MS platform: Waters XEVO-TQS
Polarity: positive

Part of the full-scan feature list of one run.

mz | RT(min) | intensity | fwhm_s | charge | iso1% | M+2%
428.330 | 13.89 | 4.0e6 | 18 | - | - | -
368.469 | 13.89 | 3.9e6 | 18 | - | - | -
307.975 | 13.92 | 4.8e6 | 14 | - | - | -
340.617 | 14.12 | 4.2e6 | 22 | - | - | -
268.715 | 14.12 | 3.9e6 | 12 | - | - | -
112.731 | 14.15 | 6.0e6 | 24 | - | - | -
113.046 | 14.19 | 4.7e6 | 16 | - | - | -
112.983 | 14.19 | 4.5e6 | 48 | - | - | -
113.109 | 14.19 | 4.2e6 | 24 | - | - | -
280.121 | 14.29 | 4.0e6 | 14 | - | - | -
250.880 | 14.32 | 4.3e6 | 20 | - | - | -
279.617 | 14.36 | 3.9e6 | 12 | - | - | -
340.932 | 14.42 | 5.4e6 | 56 | - | - | -
148.720 | 14.42 | 4.5e6 | 34 | - | - | -
148.594 | 14.42 | 4.3e6 | 18 | - | - | -
115.000 | 14.52 | 4.3e6 | 20 | - | - | -
112.668 | 14.52 | 4.0e6 | 18 | - | - | -
279.743 | 14.52 | 4.0e6 | 24 | - | - | -
306.273 | 14.56 | 4.8e6 | 18 | - | - | -
281.381 | 14.56 | 4.8e6 | 36 | - | - | -
415.287 | 14.56 | 4.0e6 | 18 | - | - | -
370.548 | 14.59 | 3.9e6 | 16 | - | - | -
149.287 | 14.66 | 5.0e6 | 28 | - | - | -
341.247 | 14.72 | 4.6e6 | 14 | - | - | -
308.101 | 14.72 | 4.3e6 | 14 | - | - | -
414.342 | 14.76 | 4.6e6 | 22 | - | - | -
462.419 | 14.79 | 4.7e6 | 40 | - | - | -
